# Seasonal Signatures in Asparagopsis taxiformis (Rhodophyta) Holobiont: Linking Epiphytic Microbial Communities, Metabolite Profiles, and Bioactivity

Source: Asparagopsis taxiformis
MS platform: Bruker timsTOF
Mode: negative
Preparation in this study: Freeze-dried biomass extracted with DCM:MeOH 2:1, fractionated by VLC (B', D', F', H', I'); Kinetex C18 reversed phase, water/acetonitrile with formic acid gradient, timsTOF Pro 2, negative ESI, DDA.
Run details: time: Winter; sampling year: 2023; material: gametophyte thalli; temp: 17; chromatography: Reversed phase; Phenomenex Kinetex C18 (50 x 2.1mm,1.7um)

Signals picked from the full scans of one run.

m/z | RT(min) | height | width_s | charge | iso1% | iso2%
676.5927 | 7.24 | 1.9e3 | 14 | - | - | -
774.4346 | 7.24 | 1.8e3 | 9 | - | - | -
818.4232 | 7.24 | 1.7e3 | 7 | - | - | -
578.6540 | 7.24 | 1.7e3 | 11 | - | - | -
578.6139 | 7.24 | 1.6e3 | 19 | - | - | -
420.7399 | 7.24 | 1.6e3 | 8 | - | - | -
816.4259 | 7.24 | 1.6e3 | 8 | - | - | -
800.4666 | 7.27 | 6.9e3 | 10 | - | - | -
754.5182 | 7.27 | 4.5e3 | 14 | - | - | -
384.6731 | 7.27 | 4.2e3 | 10 | - | - | -
386.6714 | 7.27 | 3.2e3 | 7 | - | - | -
382.6747 | 7.27 | 3.2e3 | 7 | - | - | -
792.4736 | 7.27 | 3.1e3 | 7 | - | - | -
298.7580 | 7.27 | 3.0e3 | 17 | - | - | -
802.4648 | 7.27 | 2.9e3 | 18 | - | - | -
690.6528 | 7.27 | 2.7e3 | 10 | - | - | -
602.5956 | 7.27 | 2.7e3 | 11 | - | - | -
562.6948 | 7.27 | 2.6e3 | 7 | - | - | -
604.5942 | 7.27 | 2.6e3 | 17 | - | - | -
606.5911 | 7.27 | 2.5e3 | 14 | - | - | -
560.6976 | 7.27 | 2.4e3 | 8 | - | - | -
383.2437 | 7.27 | 2.3e3 | 9 | - | - | -
722.5392 | 7.27 | 2.3e3 | 15 | - | - | -
756.5178 | 7.27 | 2.2e3 | 13 | - | - | -
366.7282 | 7.27 | 1.9e3 | 8 | - | - | -
558.6993 | 7.27 | 1.8e3 | 8 | - | - | -
600.5956 | 7.27 | 1.5e3 | 11 | - | - | -
319.2313 | 7.27 | 1.4e3 | 7 | - | - | -
626.6005 | 7.27 | 1.4e3 | 11 | - | - | -
636.5317 | 7.27 | 1.4e3 | 9 | - | - | -
797.4746 | 7.27 | 1.3e3 | 6 | - | - | -
490.6497 | 7.27 | 1.3e3 | 7 | - | - | -
820.4217 | 7.27 | 1.2e3 | 7 | - | - | -
710.5449 | 7.30 | 5.1e3 | 19 | - | - | -
624.6021 | 7.30 | 4.1e3 | 15 | - | - | -
708.5377 | 7.30 | 3.6e3 | 7 | - | - | -
296.7597 | 7.30 | 3.3e3 | 14 | - | - | -
372.8672 | 7.30 | 2.9e3 | 6 | - | - | -
844.4562 | 7.30 | 2.8e3 | 11 | - | - | -
312.9150 | 7.30 | 2.8e3 | 83 | - | - | -
842.4586 | 7.30 | 2.4e3 | 10 | - | - | -
370.8689 | 7.30 | 2.3e3 | 7 | - | - | -
540.6786 | 7.30 | 2.2e3 | 9 | - | - | -
538.6804 | 7.30 | 2.1e3 | 7 | - | - | -
217.0036 | 7.30 | 1.4e3 | 26 | - | - | -
164.9195 | 7.32 | 2.8e3 | 42 | - | - | -
480.7328 | 7.32 | 1.9e3 | 8 | - | - | -
416.7799 | 7.32 | 1.5e3 | 15 | - | - | -
350.8705 | 7.32 | 1.2e3 | 12 | - | - | -
640.6219 | 7.32 | 1.2e3 | 5 | - | - | -
294.9044 | 7.34 | 4.9e3 | 105 | - | - | -
484.7256 | 7.34 | 4.8e3 | 5 | - | - | -
602.6489 | 7.34 | 4.7e3 | 14 | - | - | -
608.6430 | 7.34 | 4.1e3 | 5 | - | - | -
486.7240 | 7.34 | 3.3e3 | 5 | - | - | -
482.7279 | 7.34 | 3.0e3 | 7 | - | - | -
162.9603 | 7.34 | 2.4e3 | 158 | - | - | -
320.7401 | 7.34 | 1.6e3 | 30 | - | - | -
202.8361 | 7.35 | 5.0e3 | 7 | - | - | -
198.8403 | 7.35 | 4.9e3 | 7 | - | - | -
140.9784 | 7.35 | 2.4e3 | 159 | - | - | -
686.5717 | 7.35 | 2.2e3 | 19 | - | - | -
684.5711 | 7.35 | 2.0e3 | 8 | - | - | -
662.6705 | 7.35 | 1.7e3 | 6 | - | - | -
734.5594 | 7.35 | 1.6e3 | 9 | - | - | -
732.5585 | 7.35 | 1.6e3 | 9 | - | - | -
664.6686 | 7.35 | 1.6e3 | 8 | - | - | -
215.8383 | 7.35 | 1.3e3 | 8 | - | - | -
271.8719 | 7.37 | 3.2e3 | 4 | - | - | -
275.8681 | 7.37 | 3.0e3 | 5 | - | - | -
764.5306 | 7.37 | 2.1e3 | 5 | - | - | -
762.5324 | 7.37 | 1.6e3 | 8 | - | - | -
206.9503 | 7.39 | 6.0e3 | 154 | - | - | -
686.5383 | 7.39 | 1.6e3 | 8 | - | - | -
384.7557 | 7.39 | 1.3e3 | 9 | - | - | -
608.6205 | 7.41 | 6.4e3 | 12 | - | - | -
548.6162 | 7.41 | 5.1e3 | 11 | - | - | -
550.6142 | 7.41 | 4.9e3 | 12 | - | - | -
225.1863 | 7.41 | 4.4e3 | 6 | - | - | -
546.6190 | 7.41 | 3.3e3 | 11 | - | - | -
552.6124 | 7.41 | 2.6e3 | 9 | - | - | -
590.5988 | 7.41 | 2.0e3 | 27 | - | - | -
384.7948 | 7.41 | 1.5e3 | 4 | - | - | -
604.6268 | 7.43 | 4.4e3 | 10 | - | - | -
610.6176 | 7.43 | 3.5e3 | 13 | - | - | -
588.6000 | 7.43 | 2.8e3 | 53 | - | - | -
586.6006 | 7.43 | 2.7e3 | 54 | - | - | -
414.6839 | 7.43 | 1.2e3 | 15 | - | - | -
522.6861 | 7.45 | 6.7e3 | 10 | - | - | -
706.5565 | 7.45 | 4.3e3 | 22 | - | - | -
432.7404 | 7.45 | 2.9e3 | 5 | - | - | -
426.7469 | 7.45 | 2.6e3 | 10 | - | - | -
482.6725 | 7.45 | 2.5e3 | 7 | - | - | -
528.6807 | 7.45 | 2.1e3 | 22 | - | - | -
582.6901 | 7.45 | 1.8e3 | 44 | - | - | -
158.9393 | 7.45 | 1.5e3 | 26 | - | - | -
546.9216 | 7.47 | 5.1e3 | 7 | - | - | -
494.7132 | 7.47 | 5.0e3 | 9 | - | - | -
704.5589 | 7.47 | 3.6e3 | 22 | - | - | -
708.5544 | 7.47 | 3.5e3 | 20 | - | - | -
646.5752 | 7.47 | 3.4e3 | 24 | - | - | -
496.7661 | 7.47 | 2.7e3 | 5 | - | - | -
702.5601 | 7.47 | 2.4e3 | 23 | - | - | -
570.6642 | 7.47 | 2.4e3 | 44 | - | - | -
520.6890 | 7.47 | 2.1e3 | 9 | - | - | -
452.7223 | 7.47 | 1.6e3 | 12 | - | - | -
590.6539 | 7.50 | 6.5e3 | 20 | - | - | -
213.1861 | 7.50 | 5.7e3 | 9 | - | - | -
586.6580 | 7.50 | 4.5e3 | 16 | - | - | -
492.7160 | 7.50 | 3.7e3 | 25 | - | - | -
450.7240 | 7.50 | 2.9e3 | 24 | - | - | -
448.7266 | 7.50 | 2.8e3 | 18 | - | - | -
496.7090 | 7.50 | 2.5e3 | 11 | - | - | -
756.5008 | 7.50 | 2.2e3 | 37 | - | - | -
508.7292 | 7.50 | 2.2e3 | 17 | - | - | -
490.7192 | 7.50 | 2.1e3 | 18 | - | - | -
446.7728 | 7.50 | 2.0e3 | 14 | - | - | -
506.7303 | 7.50 | 1.9e3 | 8 | - | - | -
658.5641 | 7.50 | 1.7e3 | 36 | - | - | -
487.7522 | 7.50 | 1.6e3 | 7 | - | - | -
560.7419 | 7.50 | 1.3e3 | 8 | - | - | -
790.4589 | 7.53 | 6.6e3 | 18 | - | - | -
542.6597 | 7.53 | 6.4e3 | 30 | - | - | -
842.4419 | 7.53 | 6.3e3 | 27 | - | - | -
754.5025 | 7.53 | 6.0e3 | 40 | - | - | -
628.6098 | 7.53 | 5.7e3 | 26 | - | - | -
554.6788 | 7.53 | 5.7e3 | 30 | - | - | -
844.4408 | 7.53 | 5.2e3 | 27 | - | - | -
490.6777 | 7.53 | 5.0e3 | 25 | - | - | -
550.6819 | 7.53 | 4.9e3 | 30 | - | - | -
840.4441 | 7.53 | 4.9e3 | 30 | - | - | -
602.5785 | 7.53 | 4.2e3 | 40 | - | - | -
744.5061 | 7.53 | 4.2e3 | 41 | - | - | -
600.5797 | 7.53 | 3.6e3 | 41 | - | - | -
172.8833 | 7.53 | 3.3e3 | 36 | - | - | -
440.7439 | 7.53 | 2.9e3 | 44 | - | - | -
350.8511 | 7.53 | 2.7e3 | 18 | - | - | -
354.8475 | 7.53 | 2.7e3 | 24 | - | - | -
544.7091 | 7.53 | 2.6e3 | 13 | - | - | -
598.5814 | 7.53 | 2.3e3 | 42 | - | - | -
556.6763 | 7.53 | 2.3e3 | 8 | - | - | -
592.6519 | 7.53 | 2.2e3 | 25 | - | - | -
558.7449 | 7.53 | 2.1e3 | 13 | - | - | -
730.4976 | 7.53 | 1.9e3 | 37 | - | - | -
548.6840 | 7.53 | 1.8e3 | 26 | - | - | -
777.5252 | 7.53 | 1.8e3 | 35 | - | - | -
246.8263 | 7.53 | 1.8e3 | 16 | - | - | -
520.6713 | 7.53 | 1.5e3 | 27 | - | - | -
490.6483 | 7.53 | 1.5e3 | 8 | - | - | -
426.8028 | 7.53 | 1.5e3 | 9 | - | - | -
556.7457 | 7.53 | 1.5e3 | 9 | - | - | -
524.7216 | 7.53 | 1.2e3 | 19 | - | - | -
472.7695 | 7.56 | 5.9e3 | 31 | - | - | -
690.5246 | 7.56 | 5.9e3 | 42 | - | - | -
474.7681 | 7.56 | 5.7e3 | 31 | - | - | -
352.8493 | 7.56 | 5.0e3 | 18 | - | - | -
746.5073 | 7.56 | 4.6e3 | 41 | - | - | -
442.7426 | 7.56 | 2.8e3 | 44 | - | - | -
740.5081 | 7.56 | 2.5e3 | 40 | - | - | -
732.4955 | 7.56 | 2.4e3 | 39 | - | - | -
734.4940 | 7.56 | 2.4e3 | 38 | - | - | -
846.4436 | 7.56 | 2.3e3 | 39 | - | - | -
476.7670 | 7.56 | 2.0e3 | 34 | - | - | -
759.5148 | 7.56 | 1.8e3 | 35 | - | - | -
688.7852 | 7.56 | 1.6e3 | 6 | - | - | -
775.5272 | 7.56 | 1.4e3 | 31 | - | - | -
690.6710 | 7.56 | 1.2e3 | 11 | - | - | -
584.6603 | 7.56 | 1.2e3 | 7 | - | - | -
510.5702 | 7.59 | 4.0e3 | 6 | - | - | -
170.8856 | 7.59 | 2.7e3 | 57 | - | - | -
470.7562 | 7.61 | 6.2e3 | 19 | - | - | -
500.6855 | 7.61 | 4.7e3 | 7 | - | - | -
472.7557 | 7.61 | 4.4e3 | 20 | - | - | -
569.6223 | 7.61 | 3.2e3 | 12 | - | - | -
468.7574 | 7.61 | 3.0e3 | 18 | - | - | -
297.2441 | 7.63 | 3.1e3 | 14 | - | - | -
890.3375 | 7.65 | 6.5e3 | 6 | - | - | -
888.3398 | 7.65 | 5.9e3 | 6 | - | - | -
892.3362 | 7.65 | 4.9e3 | 6 | - | - | -
556.6909 | 7.65 | 3.9e3 | 8 | - | - | -
886.3417 | 7.65 | 2.9e3 | 5 | - | - | -
472.9128 | 7.65 | 2.5e3 | 6 | - | - | -
704.5111 | 7.65 | 1.3e3 | 24 | - | - | -
368.9170 | 7.67 | 4.6e3 | 7 | - | - | -
494.7134 | 7.67 | 2.8e3 | 21 | - | - | -
370.9150 | 7.67 | 2.5e3 | 4 | - | - | -
526.7187 | 7.67 | 1.8e3 | 4 | - | - | -
350.9066 | 7.67 | 1.8e3 | 4 | - | - | -
416.3202 | 7.67 | 1.6e3 | 7 | - | - | -
576.6556 | 7.67 | 1.6e3 | 20 | - | - | -
228.8332 | 7.67 | 1.4e3 | 12 | - | - | -
274.1852 | 7.69 | 4.0e3 | 7 | - | - | -
226.1816 | 7.69 | 2.5e3 | 13 | - | - | -
464.6650 | 7.71 | 2.8e3 | 36 | - | - | -
456.6755 | 7.71 | 1.9e3 | 11 | - | - | -
351.7808 | 7.73 | 5.0e3 | 5 | - | - | -
353.7783 | 7.73 | 4.7e3 | 5 | - | - | -
684.9212 | 7.73 | 3.3e3 | 5 | - | - | -
323.0154 | 7.73 | 2.3e3 | 5 | - | - | -
321.0168 | 7.73 | 1.7e3 | 5 | - | - | -
768.8706 | 7.73 | 1.6e3 | 4 | - | - | -
215.8380 | 7.74 | 1.3e3 | 16 | - | - | -
534.7870 | 7.76 | 1.8e3 | 7 | - | - | -
456.7411 | 7.76 | 1.3e3 | 11 | - | - | -
757.5154 | 7.76 | 1.2e3 | 20 | - | - | -
746.9550 | 7.78 | 3.0e3 | 18 | - | - | -
572.6615 | 7.78 | 2.9e3 | 42 | - | - | -
357.2546 | 7.80 | 2.0e3 | 5 | - | - | -
668.5244 | 7.80 | 1.9e3 | 5 | - | - | -
471.7577 | 7.80 | 1.4e3 | 6 | - | - | -
718.3147 | 7.80 | 1.2e3 | 15 | - | - | -
456.7577 | 7.80 | 1.2e3 | 7 | - | - | -
263.1656 | 7.82 | 3.1e3 | 6 | - | - | -
574.6590 | 7.82 | 2.6e3 | 42 | - | - | -
666.5251 | 7.82 | 1.6e3 | 6 | - | - | -
100.9860 | 7.82 | 1.5e3 | 15 | - | - | -
626.7935 | 7.84 | 4.6e3 | 6 | - | - | -
628.7921 | 7.84 | 3.5e3 | 5 | - | - | -
472.9123 | 7.84 | 2.4e3 | 6 | - | - | -
828.8800 | 7.84 | 2.0e3 | 8 | - | - | -
782.9324 | 7.84 | 1.9e3 | 12 | - | - | -
826.8820 | 7.84 | 1.8e3 | 13 | - | - | -
708.7161 | 7.84 | 1.6e3 | 5 | - | - | -
506.7113 | 7.84 | 1.5e3 | 13 | - | - | -
508.7079 | 7.84 | 1.4e3 | 7 | - | - | -
134.9735 | 7.84 | 1.2e3 | 14 | - | - | -
466.3286 | 7.86 | 2.2e3 | 5 | - | - | -
512.7414 | 7.86 | 1.6e3 | 15 | - | - | -
136.8776 | 7.88 | 2.8e3 | 129 | - | - | -
246.8986 | 7.88 | 1.7e3 | 57 | - | - | -
247.1705 | 7.90 | 4.3e3 | 5 | - | - | -
672.5906 | 7.90 | 4.2e3 | 9 | - | - | -
670.5926 | 7.90 | 3.7e3 | 6 | - | - | -
586.6660 | 7.90 | 3.3e3 | 8 | - | - | -
720.5768 | 7.90 | 3.1e3 | 8 | - | - | -
718.5797 | 7.90 | 3.1e3 | 6 | - | - | -
596.6626 | 7.90 | 3.1e3 | 5 | - | - | -
674.5900 | 7.90 | 3.0e3 | 8 | - | - | -
628.6401 | 7.90 | 2.2e3 | 5 | - | - | -
508.7427 | 7.92 | 2.2e3 | 18 | - | - | -
626.6445 | 7.92 | 2.0e3 | 5 | - | - | -
736.4915 | 7.92 | 1.5e3 | 35 | - | - | -
664.5985 | 7.92 | 1.2e3 | 10 | - | - | -
430.8154 | 7.94 | 3.3e3 | 8 | - | - | -
428.8177 | 7.94 | 3.1e3 | 10 | - | - | -
512.7556 | 7.96 | 6.8e3 | 7 | - | - | -
514.6553 | 7.96 | 3.6e3 | 10 | - | - | -
552.6123 | 7.96 | 2.3e3 | 16 | - | - | -
512.6578 | 7.96 | 2.2e3 | 8 | - | - | -
640.5513 | 7.99 | 6.5e3 | 10 | - | - | -
351.7804 | 7.99 | 5.1e3 | 7 | - | - | -
642.5493 | 7.99 | 4.7e3 | 9 | - | - | -
353.7781 | 7.99 | 4.0e3 | 7 | - | - | -
514.7550 | 7.99 | 3.8e3 | 7 | - | - | -
598.5609 | 7.99 | 3.7e3 | 7 | - | - | -
516.6530 | 7.99 | 2.4e3 | 10 | - | - | -
588.5731 | 7.99 | 1.9e3 | 5 | - | - | -
248.9230 | 7.99 | 1.8e3 | 16 | - | - | -
400.8672 | 7.99 | 1.2e3 | 13 | - | - | -
766.4254 | 8.01 | 6.3e3 | 7 | - | - | -
556.6062 | 8.01 | 5.6e3 | 9 | - | - | -
632.5196 | 8.01 | 5.5e3 | 7 | - | - | -
722.4353 | 8.01 | 4.9e3 | 7 | - | - | -
716.4417 | 8.01 | 4.8e3 | 7 | - | - | -
644.5081 | 8.01 | 4.6e3 | 7 | - | - | -
578.5964 | 8.01 | 4.5e3 | 9 | - | - | -
562.6007 | 8.01 | 4.5e3 | 9 | - | - | -
674.4896 | 8.01 | 3.9e3 | 9 | - | - | -
676.4873 | 8.01 | 3.8e3 | 9 | - | - | -
572.6019 | 8.01 | 3.8e3 | 9 | - | - | -
672.4915 | 8.01 | 3.6e3 | 11 | - | - | -
138.8753 | 8.01 | 3.2e3 | 128 | - | - | -
414.7643 | 8.01 | 2.7e3 | 7 | - | - | -
416.7632 | 8.01 | 2.6e3 | 9 | - | - | -
412.7495 | 8.01 | 2.1e3 | 12 | - | - | -
678.4868 | 8.01 | 2.1e3 | 6 | - | - | -
770.4237 | 8.01 | 2.0e3 | 6 | - | - | -
284.7419 | 8.04 | 7.0e3 | 44 | - | - | -
764.4272 | 8.04 | 5.0e3 | 7 | - | - | -
768.4237 | 8.04 | 4.8e3 | 7 | - | - | -
414.7485 | 8.04 | 1.5e3 | 19 | - | - | -
114.9342 | 8.09 | 5.1e3 | 54 | - | - | -
693.5264 | 8.09 | 4.4e3 | 41 | - | - | -
742.5068 | 8.09 | 4.1e3 | 39 | - | - | -
242.7904 | 8.09 | 3.2e3 | 83 | - | - | -
277.2174 | 8.09 | 2.7e3 | 10 | - | - | -
476.6632 | 8.09 | 1.8e3 | 37 | - | - | -
246.9251 | 8.09 | 1.7e3 | 21 | - | - | -
776.4404 | 8.09 | 1.3e3 | 16 | - | - | -
670.5785 | 8.11 | 1.4e3 | 5 | - | - | -
100.9858 | 8.11 | 1.3e3 | 17 | - | - | -
638.6522 | 8.13 | 1.7e3 | 6 | - | - | -
666.5442 | 8.13 | 1.7e3 | 5 | - | - | -
740.9438 | 8.13 | 1.3e3 | 5 | - | - | -
582.6051 | 8.14 | 2.6e3 | 4 | - | - | -
640.6493 | 8.14 | 2.1e3 | 7 | - | - | -
668.5405 | 8.14 | 1.1e3 | 4 | - | - | -
431.6886 | 8.16 | 5.2e3 | 5 | - | - | -
584.6036 | 8.16 | 2.7e3 | 8 | - | - | -
429.6914 | 8.18 | 3.3e3 | 4 | - | - | -
433.6866 | 8.18 | 3.2e3 | 5 | - | - | -
644.6605 | 8.18 | 1.5e3 | 8 | - | - | -
624.4977 | 8.20 | 4.4e3 | 7 | - | - | -
492.7486 | 8.20 | 3.5e3 | 4 | - | - | -
332.8963 | 8.20 | 2.5e3 | 7 | - | - | -
620.5026 | 8.20 | 1.9e3 | 4 | - | - | -
622.5001 | 8.21 | 3.3e3 | 8 | - | - | -
626.4959 | 8.21 | 3.2e3 | 7 | - | - | -
666.0605 | 8.23 | 3.7e3 | 5 | - | - | -
228.8328 | 8.23 | 1.2e3 | 21 | - | - | -
660.6556 | 8.25 | 2.3e3 | 15 | - | - | -
662.6549 | 8.25 | 1.6e3 | 9 | - | - | -
720.5700 | 8.27 | 4.3e3 | 7 | - | - | -
722.5699 | 8.27 | 4.1e3 | 7 | - | - | -
724.5695 | 8.27 | 2.6e3 | 5 | - | - | -
658.6569 | 8.27 | 2.5e3 | 15 | - | - | -
479.3059 | 8.27 | 2.2e3 | 8 | - | - | -
419.2844 | 8.27 | 1.6e3 | 7 | - | - | -
608.5805 | 8.27 | 1.6e3 | 5 | - | - | -
656.6583 | 8.27 | 1.4e3 | 10 | - | - | -
718.5642 | 8.29 | 5.3e3 | 6 | - | - | -
716.5641 | 8.29 | 4.4e3 | 5 | - | - | -
518.6098 | 8.29 | 2.5e3 | 9 | - | - | -
520.6080 | 8.29 | 2.3e3 | 5 | - | - | -
500.7581 | 8.29 | 2.1e3 | 6 | - | - | -
498.6509 | 8.29 | 1.8e3 | 12 | - | - | -
500.6490 | 8.29 | 1.0e3 | 8 | - | - | -
652.5290 | 8.32 | 4.8e3 | 8 | - | - | -
650.5316 | 8.32 | 4.3e3 | 6 | - | - | -
654.5277 | 8.32 | 3.6e3 | 6 | - | - | -
492.7657 | 8.32 | 1.9e3 | 6 | - | - | -
590.6111 | 8.32 | 1.8e3 | 36 | - | - | -
334.7259 | 8.32 | 1.1e3 | 10 | - | - | -
334.9110 | 8.34 | 5.3e3 | 10 | - | - | -
433.3322 | 8.34 | 2.1e3 | 5 | - | - | -
588.6135 | 8.34 | 1.4e3 | 12 | - | - | -
416.8357 | 8.36 | 3.3e3 | 9 | - | - | -
414.8374 | 8.36 | 2.7e3 | 8 | - | - | -
332.9136 | 8.36 | 2.7e3 | 9 | - | - | -
336.9097 | 8.36 | 2.3e3 | 10 | - | - | -
134.9732 | 8.38 | 2.2e3 | 51 | - | - | -
535.2117 | 8.38 | 1.4e3 | 16 | - | - | -
327.1799 | 8.38 | 1.4e3 | 26 | - | - | -
418.8326 | 8.40 | 2.7e3 | 6 | - | - | -
443.1417 | 8.40 | 2.6e3 | 41 | - | - | -
387.7387 | 8.42 | 2.9e3 | 5 | - | - | -
860.8406 | 8.42 | 1.8e3 | 11 | - | - | -
862.8390 | 8.44 | 2.2e3 | 15 | - | - | -
826.8648 | 8.44 | 2.1e3 | 14 | - | - | -
824.8659 | 8.44 | 2.0e3 | 14 | - | - | -
511.3281 | 8.44 | 1.7e3 | 16 | - | - | -
429.6909 | 8.46 | 6.5e3 | 6 | - | - | -
215.8379 | 8.46 | 1.3e3 | 17 | - | - | -
508.7258 | 8.48 | 3.6e3 | 7 | - | - | -
506.7281 | 8.48 | 3.5e3 | 14 | - | - | -
510.7242 | 8.48 | 2.6e3 | 15 | - | - | -
796.9473 | 8.48 | 1.2e3 | 6 | - | - | -
429.2475 | 8.50 | 4.5e3 | 62 | - | - | -
846.8441 | 8.50 | 3.8e3 | 17 | - | - | -
872.8526 | 8.50 | 3.5e3 | 16 | - | - | -
844.8468 | 8.50 | 3.0e3 | 17 | - | - | -
766.9196 | 8.50 | 2.4e3 | 17 | - | - | -
184.8638 | 8.50 | 2.4e3 | 92 | - | - | -
635.2821 | 8.50 | 1.9e3 | 6 | - | - | -
525.3436 | 8.52 | 2.9e3 | 30 | - | - | -
892.8324 | 8.52 | 2.7e3 | 15 | - | - | -
336.9094 | 8.52 | 1.8e3 | 16 | - | - | -
332.9136 | 8.52 | 1.7e3 | 18 | - | - | -
332.7283 | 8.52 | 1.2e3 | 8 | - | - | -
908.8279 | 8.55 | 2.4e3 | 14 | - | - | -
754.9097 | 8.57 | 1.6e3 | 18 | - | - | -
430.2493 | 8.57 | 1.6e3 | 41 | - | - | -
433.3328 | 8.59 | 3.4e3 | 7 | - | - | -
616.5655 | 8.59 | 2.8e3 | 6 | - | - | -
403.2889 | 8.59 | 1.2e3 | 22 | - | - | -
618.5643 | 8.61 | 2.6e3 | 7 | - | - | -
666.5082 | 8.64 | 4.0e3 | 7 | - | - | -
658.5177 | 8.64 | 3.9e3 | 7 | - | - | -
489.2687 | 8.66 | 2.6e3 | 65 | - | - | -
332.8966 | 8.66 | 2.5e3 | 8 | - | - | -
359.2632 | 8.66 | 1.8e3 | 7 | - | - | -
414.8211 | 8.66 | 1.5e3 | 8 | - | - | -
347.1057 | 8.71 | 2.8e3 | 8 | - | - | -
345.1078 | 8.71 | 2.5e3 | 8 | - | - | -
395.2440 | 8.74 | 4.7e3 | 6 | - | - | -
522.3831 | 8.76 | 2.3e3 | 14 | - | - | -
270.2530 | 8.76 | 1.6e3 | 22 | - | - | -
341.2700 | 8.79 | 3.2e3 | 6 | - | - | -
365.2186 | 8.79 | 2.3e3 | 38 | - | - | -
369.2812 | 8.79 | 1.6e3 | 43 | - | - | -
534.3026 | 8.82 | 5.5e3 | 6 | - | - | -
368.3173 | 8.82 | 2.3e3 | 8 | - | - | -
534.3819 | 8.82 | 1.6e3 | 14 | - | - | -
350.3069 | 8.84 | 6.4e3 | 16 | 1 | 25 | -
428.3386 | 8.84 | 6.2e3 | 10 | 1 | 35 | -
414.3224 | 8.84 | 2.1e3 | 8 | - | - | -
127.0015 | 8.84 | 2.0e3 | 13 | - | - | -
305.2490 | 8.87 | 1.2e3 | 8 | - | - | -
465.2243 | 8.90 | 2.7e3 | 51 | - | - | -
672.2933 | 8.92 | 6.7e3 | 20 | 1 | 37 | -
